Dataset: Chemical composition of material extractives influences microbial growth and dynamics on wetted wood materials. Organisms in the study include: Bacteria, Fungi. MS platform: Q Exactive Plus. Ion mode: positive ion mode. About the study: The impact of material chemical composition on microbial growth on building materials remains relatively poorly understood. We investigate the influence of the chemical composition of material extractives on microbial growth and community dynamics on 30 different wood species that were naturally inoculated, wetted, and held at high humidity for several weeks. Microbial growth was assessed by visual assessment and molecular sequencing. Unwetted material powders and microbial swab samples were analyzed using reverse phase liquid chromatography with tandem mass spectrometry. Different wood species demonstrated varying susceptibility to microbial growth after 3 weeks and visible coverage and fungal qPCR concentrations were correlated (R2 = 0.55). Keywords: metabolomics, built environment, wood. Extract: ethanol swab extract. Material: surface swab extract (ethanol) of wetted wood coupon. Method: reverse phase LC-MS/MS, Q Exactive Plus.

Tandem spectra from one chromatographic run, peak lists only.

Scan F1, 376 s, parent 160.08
m/z (Th)	height
56.942	93
72.937	128
75.026	214
92.052	166
97.969	244
113.964	1000
118.032	320
133.064	102
136.042	55
141.958	109

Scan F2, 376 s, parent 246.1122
m/z (Th)	height
89.940	71
91.054	49
115.123	137
125.023	1000
126.027	60
131.049	461
132.052	82
229.086	131

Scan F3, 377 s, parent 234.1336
m/z (Th)	height
100.112	33
105.033	82
111.044	240
155.070	498
173.081	605
189.021	111
192.051	31
199.097	47
217.107	1000
218.109	59

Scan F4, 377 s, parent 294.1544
m/z (Th)	height
115.039	248
129.018	189
157.049	1000

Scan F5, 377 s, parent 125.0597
m/z (Th)	height
77.038	94
79.054	1000
80.057	66
81.070	305
84.960	84
95.049	46
97.065	176
107.049	177
125.060	459

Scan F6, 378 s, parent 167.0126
m/z (Th)	height
73.065	117
84.960	1000
105.963	116
111.020	81
124.957	54
125.986	60
126.972	54
142.966	56
149.023	78
149.045	50

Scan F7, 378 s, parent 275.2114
m/z (Th)	height
105.033	1000
106.037	35
169.169	82
190.122	514
191.125	33
258.185	76
275.211	392

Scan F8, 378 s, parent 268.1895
m/z (Th)	height
92.005	63
98.984	141
117.875	70
136.943	65
141.874	55
177.091	777
195.101	1000

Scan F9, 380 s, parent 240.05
m/z (Th)	height
59.049	253
91.054	71
105.033	707
149.023	89
163.075	542
177.018	376
179.033	67
196.060	1000
222.039	698
223.024	82

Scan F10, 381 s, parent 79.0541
m/z (Th)	height
56.965	336
61.011	295
62.019	70
63.998	1000
77.039	57
79.054	86

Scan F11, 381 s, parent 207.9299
m/z (Th)	height
55.934	60
57.070	41
59.049	362
73.065	527
74.068	34
84.960	1000
94.890	31
125.832	31
125.986	164

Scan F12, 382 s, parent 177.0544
m/z (Th)	height
55.935	52
96.961	206
107.950	47
113.964	60
114.971	73
117.935	91
128.951	207
135.945	74
149.023	1000
150.026	66

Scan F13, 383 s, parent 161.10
m/z (Th)	height
75.026	377
84.960	1000
92.052	294
97.969	135
98.961	181
99.969	328
113.964	412
117.980	137
118.032	516
133.065	578

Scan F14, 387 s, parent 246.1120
m/z (Th)	height
89.940	84
91.054	32
115.123	69
118.122	31
125.023	1000
131.049	216
155.057	86
229.085	120

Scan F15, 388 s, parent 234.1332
m/z (Th)	height
100.112	38
101.059	36
105.033	84
111.044	201
155.070	338
163.005	38
173.081	647
189.020	96
199.096	68
217.107	1000

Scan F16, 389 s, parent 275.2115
m/z (Th)	height
105.033	1000
106.037	42
122.060	48
169.169	99
190.122	535
258.184	98
275.211	473

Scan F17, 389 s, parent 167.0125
m/z (Th)	height
73.065	125
84.960	1000
105.963	126
107.085	88
111.020	91
124.956	54
126.972	49
142.967	52
149.023	75
149.045	60

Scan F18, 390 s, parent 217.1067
m/z (Th)	height
69.070	95
83.049	225
101.060	99
111.044	464
111.117	56
125.060	82
155.070	1000
173.081	761
199.096	74
217.106	532

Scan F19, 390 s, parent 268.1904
m/z (Th)	height
78.401	60
81.614	58
97.614	57
98.984	139
112.267	59
133.504	63
135.682	57
177.091	654
195.102	1000
246.607	61

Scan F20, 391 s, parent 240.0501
m/z (Th)	height
59.049	66
105.033	233
163.075	150
177.018	296
195.028	48
196.060	1000
197.064	33
222.039	686
223.023	52
223.043	49

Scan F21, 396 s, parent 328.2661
m/z (Th)	height
75.026	523
98.984	1000
117.073	53
187.995	34
286.221	108
306.142	38

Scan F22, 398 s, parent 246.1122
m/z (Th)	height
69.033	34
89.939	89
91.054	39
125.023	1000
126.027	33
128.950	32
131.049	153
155.057	64
229.086	117

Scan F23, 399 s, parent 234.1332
m/z (Th)	height
83.049	79
100.112	55
105.033	81
111.044	212
155.070	442
173.081	546
189.020	135
199.097	58
217.107	1000
218.111	52

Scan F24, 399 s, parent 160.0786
m/z (Th)	height
56.942	82
72.937	150
75.026	261
92.052	231
97.969	264
113.963	1000
118.032	432
133.065	122
136.042	65
141.958	136

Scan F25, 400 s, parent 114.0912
m/z (Th)	height
58.065	63
67.054	20
69.070	101
72.937	57
73.065	21
79.054	77
96.081	50
97.065	40
98.096	32
114.091	1000

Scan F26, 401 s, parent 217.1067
m/z (Th)	height
69.070	109
83.049	223
101.059	92
111.044	499
111.117	66
155.070	1000
156.073	66
173.081	775
199.097	76
217.107	573

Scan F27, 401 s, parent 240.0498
m/z (Th)	height
59.049	49
81.033	69
105.033	151
163.075	86
177.018	323
195.028	54
196.060	1000
197.063	69
222.039	672
224.055	51

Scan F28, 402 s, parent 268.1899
m/z (Th)	height
98.984	171
163.075	64
177.090	652
195.101	1000
196.104	51
252.969	52

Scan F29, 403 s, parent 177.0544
m/z (Th)	height
55.935	54
96.961	193
113.964	48
114.971	59
117.935	89
118.031	44
128.951	192
135.945	59
149.023	1000
150.026	65

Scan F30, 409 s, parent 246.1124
m/z (Th)	height
69.033	37
89.940	101
115.123	41
125.023	1000
126.027	47
131.049	126
155.058	36
229.086	151

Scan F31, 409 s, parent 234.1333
m/z (Th)	height
100.112	65
101.059	59
111.044	215
155.070	350
173.081	586
189.021	131
199.097	81
207.031	59
217.107	1000
218.111	64

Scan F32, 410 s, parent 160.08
m/z (Th)	height
56.942	83
72.937	135
75.026	363
92.052	265
97.969	207
113.963	1000
118.032	493
133.065	153
136.042	87
141.958	110

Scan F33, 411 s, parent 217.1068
m/z (Th)	height
55.054	59
69.070	94
83.049	253
101.059	107
111.044	518
111.116	52
155.070	1000
173.081	933
199.096	90
217.106	623

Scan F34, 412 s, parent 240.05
m/z (Th)	height
59.049	84
81.033	79
105.033	211
163.075	137
177.018	327
196.060	1000
197.064	62
222.039	687
223.043	69
224.055	363

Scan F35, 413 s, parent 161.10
m/z (Th)	height
75.026	471
84.960	1000
92.052	377
98.961	237
99.969	299
113.964	454
117.980	239
118.032	720
133.065	672
136.042	143

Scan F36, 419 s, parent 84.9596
m/z (Th)	height
56.965	1000
57.034	614
67.054	795
80.098	577
84.960	684

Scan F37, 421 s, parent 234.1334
m/z (Th)	height
83.049	86
105.033	94
111.044	200
155.070	403
173.081	696
189.021	129
199.096	81
207.031	73
217.107	1000
218.110	100

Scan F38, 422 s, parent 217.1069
m/z (Th)	height
69.070	109
83.049	207
89.059	54
101.060	98
111.044	476
155.070	1000
156.073	55
173.081	761
199.096	104
217.106	597

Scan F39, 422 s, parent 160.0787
m/z (Th)	height
56.942	95
72.937	134
75.026	367
92.052	295
97.969	257
113.964	1000
118.032	573
133.065	136
136.042	98
141.958	128

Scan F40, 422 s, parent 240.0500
m/z (Th)	height
59.049	91
69.033	62
105.033	288
126.018	33
163.075	160
177.018	192
196.060	565
222.039	419
224.055	1000

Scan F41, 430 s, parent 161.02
m/z (Th)	height
72.937	155
75.026	771
84.959	896
92.052	557
97.968	173
99.969	198
113.963	780
118.032	1000
133.065	614
136.042	171

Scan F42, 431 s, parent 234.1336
m/z (Th)	height
83.049	60
105.033	94
111.044	218
121.065	75
155.070	380
173.081	549
189.021	93
199.096	70
217.107	1000
218.111	62

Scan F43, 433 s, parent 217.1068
m/z (Th)	height
55.054	40
69.070	88
83.049	238
101.060	91
111.044	438
155.070	1000
156.073	56
173.081	790
199.096	62
217.106	542

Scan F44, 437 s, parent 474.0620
m/z (Th)	height
224.055	837
225.058	78
250.017	51
251.015	1000
252.014	279

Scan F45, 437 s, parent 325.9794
m/z (Th)	height
59.049	55
67.899	43
98.984	610
262.003	225
269.946	108
280.012	1000
298.024	280
308.008	315

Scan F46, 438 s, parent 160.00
m/z (Th)	height
72.937	114
74.042	124
75.026	662
92.052	490
97.969	197
113.963	701
118.032	1000
133.065	185
136.042	185
141.959	90

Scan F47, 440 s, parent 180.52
m/z (Th)	height
69.033	161
98.961	377
105.033	128
111.968	202
113.963	379
151.988	181
160.004	770
160.994	196
169.009	1000
170.010	175

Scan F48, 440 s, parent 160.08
m/z (Th)	height
72.937	96
74.042	153
75.026	729
92.052	512
97.969	236
113.964	837
118.032	1000
133.065	300
136.042	153
141.958	90

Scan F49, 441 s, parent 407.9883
m/z (Th)	height
86.096	40
279.953	1000
280.956	47
294.976	466
308.954	162

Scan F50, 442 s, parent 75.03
m/z (Th)	height
56.163	460
58.029	468
64.037	482
75.026	1000

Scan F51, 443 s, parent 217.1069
m/z (Th)	height
69.070	98
83.049	199
101.060	111
111.044	499
155.070	1000
156.073	55
173.081	828
174.084	59
199.097	54
217.106	542

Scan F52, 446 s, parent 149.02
m/z (Th)	height
59.049	188
73.065	367
89.940	34
104.009	27
105.033	38
121.028	155
121.065	36
130.966	47
132.003	60
149.023	1000

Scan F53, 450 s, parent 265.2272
m/z (Th)	height
65.039	31
67.054	317
95.049	560
171.185	1000
177.091	139
180.138	110
265.227	118

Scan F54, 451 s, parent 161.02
m/z (Th)	height
72.937	170
74.042	136
75.026	778
84.960	510
92.052	634
97.969	127
113.964	749
118.032	1000
133.065	576
136.042	194

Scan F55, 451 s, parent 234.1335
m/z (Th)	height
95.086	71
105.033	73
111.044	204
123.081	76
151.076	107
155.070	351
173.081	486
189.021	96
199.097	75
217.107	1000

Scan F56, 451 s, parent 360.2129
m/z (Th)	height
86.096	279
137.115	57
163.075	96
183.112	62
184.872	47
201.123	1000
270.965	47
278.337	50
295.985	379
318.999	66

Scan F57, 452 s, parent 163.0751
m/z (Th)	height
55.054	172
57.070	306
84.959	290
85.028	62
89.059	440
105.033	1000
121.065	356
134.068	63
145.065	348
163.075	782

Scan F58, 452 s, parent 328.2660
m/z (Th)	height
63.030	35
75.026	721
93.036	32
98.984	1000
117.073	77
136.930	41
211.773	34
218.868	40
241.016	161
286.220	69

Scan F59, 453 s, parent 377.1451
m/z (Th)	height
69.033	56
70.065	69
204.129	31
243.087	1000
244.058	129
244.090	56
291.082	33
303.954	39
377.145	238

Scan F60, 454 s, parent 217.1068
m/z (Th)	height
69.070	94
83.049	265
101.060	133
111.044	533
155.070	1000
156.073	65
173.081	830
174.084	54
199.096	68
217.107	569

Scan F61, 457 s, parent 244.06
m/z (Th)	height
96.961	131
113.963	16
114.971	15
128.951	90
130.966	218
131.049	15
214.009	16
226.060	52
229.034	15
244.058	1000

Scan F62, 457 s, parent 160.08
m/z (Th)	height
72.937	91
74.042	128
75.026	604
92.052	488
97.969	173
113.963	800
118.032	1000
133.065	177
136.042	165
141.958	74

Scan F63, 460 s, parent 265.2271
m/z (Th)	height
67.054	306
95.049	518
171.185	1000
172.189	49
177.091	110
180.138	116
265.227	110

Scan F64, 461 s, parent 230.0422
m/z (Th)	height
55.935	139
70.958	92
96.961	1000
107.950	95
114.971	184
117.935	122
128.951	864
135.945	90
158.961	98
230.042	948

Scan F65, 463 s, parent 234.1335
m/z (Th)	height
105.033	84
111.044	237
123.080	85
151.075	88
155.070	405
173.081	557
189.021	83
199.096	106
217.107	1000
218.111	83

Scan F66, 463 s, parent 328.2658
m/z (Th)	height
51.968	38
75.026	616
98.984	1000
118.975	41
241.014	69
286.220	79
300.258	52

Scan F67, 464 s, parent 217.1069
m/z (Th)	height
55.054	65
69.070	93
83.049	247
101.060	116
111.044	555
155.070	1000
156.073	65
173.081	844
199.096	76
217.106	541

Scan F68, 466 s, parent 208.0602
m/z (Th)	height
59.049	17
69.033	123
73.065	54
84.960	46
100.039	36
110.023	102
126.018	59
144.029	22
152.071	17
208.060	1000

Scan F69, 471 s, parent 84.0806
m/z (Th)	height
50.934	150
55.054	208
84.080	1000

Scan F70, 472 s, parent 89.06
m/z (Th)	height
56.965	325
61.028	768
70.065	402
72.044	1000
72.081	353
89.060	196

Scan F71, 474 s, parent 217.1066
m/z (Th)	height
55.054	63
69.070	81
83.049	242
101.060	106
111.044	485
155.070	1000
173.081	831
174.084	62
199.096	85
217.106	537

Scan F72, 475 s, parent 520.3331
m/z (Th)	height
73.047	36
87.044	49
89.060	1000
133.086	481
149.045	50
184.828	38
208.061	198
236.871	38
303.831	46

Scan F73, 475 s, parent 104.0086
m/z (Th)	height
56.965	357
58.065	677
60.081	684
65.052	343
69.033	476
77.038	901
77.980	362
84.960	514
95.049	1000

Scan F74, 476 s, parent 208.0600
m/z (Th)	height
69.033	112
81.033	11
83.049	10
100.039	31
110.023	101
126.018	76
144.029	15
152.070	18
162.055	16
208.060	1000

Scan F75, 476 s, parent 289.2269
m/z (Th)	height
105.033	1000
107.049	49
119.086	124
122.061	33
128.071	99
183.185	82
190.122	388
204.138	235
272.201	106
289.227	391

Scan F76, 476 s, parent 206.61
m/z (Th)	height
59.049	93
73.065	1000
133.014	82
142.019	120
144.020	57
150.026	38
153.026	67
192.029	189

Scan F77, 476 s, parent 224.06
m/z (Th)	height
95.049	38
129.138	50
149.023	146
208.060	1000

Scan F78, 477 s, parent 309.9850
m/z (Th)	height
105.934	57
246.007	205
253.950	119
264.017	1000
292.013	418

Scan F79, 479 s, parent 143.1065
m/z (Th)	height
55.055	613
61.007	62
69.070	230
70.013	110
73.065	99
84.960	168
87.044	480
97.101	1000
115.039	312
143.107	143

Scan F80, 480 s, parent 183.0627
m/z (Th)	height
56.942	56
72.937	140
95.085	35
97.101	37
97.969	269
98.984	74
105.033	32
113.963	1000
127.979	61
141.958	321

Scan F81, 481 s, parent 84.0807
m/z (Th)	height
55.018	202
56.050	389
67.068	206
76.896	181
79.951	184
84.081	1000

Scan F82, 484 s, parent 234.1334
m/z (Th)	height
83.049	62
101.060	57
111.044	214
153.091	70
155.070	391
173.081	568
199.096	98
217.107	1000
218.110	67

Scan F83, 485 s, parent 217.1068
m/z (Th)	height
69.070	114
83.049	228
101.060	101
111.044	482
111.116	58
155.070	1000
156.073	52
173.081	741
199.096	81
217.106	520

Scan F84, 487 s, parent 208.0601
m/z (Th)	height
69.033	107
81.033	10
84.959	32
100.039	34
110.024	112
126.018	65
144.029	20
152.070	19
162.055	15
208.060	1000

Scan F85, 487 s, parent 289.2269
m/z (Th)	height
105.033	1000
106.037	46
107.049	50
119.085	204
135.080	59
183.186	50
190.122	347
204.138	199
272.202	55
289.227	400

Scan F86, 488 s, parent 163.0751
m/z (Th)	height
55.054	164
57.070	306
84.960	324
87.044	159
89.060	391
105.033	1000
116.042	383
121.065	335
145.065	694
163.075	646

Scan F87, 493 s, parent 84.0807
m/z (Th)	height
55.054	477
56.050	671
73.991	455
84.081	1000

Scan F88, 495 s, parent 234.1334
m/z (Th)	height
83.049	66
101.060	76
105.033	57
111.044	253
155.070	382
173.081	567
189.021	85
199.096	100
217.107	1000
218.110	69

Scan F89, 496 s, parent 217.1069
m/z (Th)	height
55.054	52
69.070	76
83.049	196
101.060	108
111.044	492
155.070	1000
156.074	56
173.081	811
199.097	104
217.107	574

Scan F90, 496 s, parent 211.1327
m/z (Th)	height
95.086	74
105.033	437
107.085	79
119.085	74
123.081	67
128.950	190
133.101	298
149.060	1000
151.111	98
193.123	159

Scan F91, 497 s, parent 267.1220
m/z (Th)	height
98.984	168
130.050	175
131.086	105
159.080	249
187.076	167
189.091	152
195.102	149
204.078	120
213.112	174
249.112	1000

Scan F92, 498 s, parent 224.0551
m/z (Th)	height
95.049	187
113.964	166
129.139	213
141.959	148
149.023	1000
150.027	147
153.055	458
179.034	171
208.060	142
224.055	232

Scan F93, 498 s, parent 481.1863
m/z (Th)	height
106.929	64
137.059	1000
234.106	76
285.112	102
297.111	117
310.845	89

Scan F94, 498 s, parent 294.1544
m/z (Th)	height
115.039	247
129.018	179
157.049	1000
158.053	36

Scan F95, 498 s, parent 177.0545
m/z (Th)	height
75.026	51
96.961	126
97.101	40
114.971	34
117.935	48
118.031	59
128.951	131
135.945	40
149.023	1000
150.026	65

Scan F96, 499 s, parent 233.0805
m/z (Th)	height
105.033	35
111.044	44
133.101	34
151.111	35
155.070	81
171.138	9
173.081	111
175.977	8
217.107	219
233.081	1000

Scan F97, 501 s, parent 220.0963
m/z (Th)	height
57.070	99
89.059	237
96.961	124
105.033	501
129.070	1000
130.008	112
130.966	274
141.958	67
157.064	258
202.086	67

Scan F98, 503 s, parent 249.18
m/z (Th)	height
118.078	234
133.101	47
158.961	52
159.080	58
160.124	83
161.096	1000
162.099	53
176.119	75
187.075	51
208.943	37

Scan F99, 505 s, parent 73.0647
m/z (Th)	height
55.055	124
58.405	116
60.311	119
62.157	126
63.862	117
66.656	128
73.065	1000

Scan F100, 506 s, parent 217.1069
m/z (Th)	height
69.070	75
83.049	254
101.060	98
111.044	471
111.117	54
153.091	55
155.070	1000
173.081	795
199.097	77
217.106	583
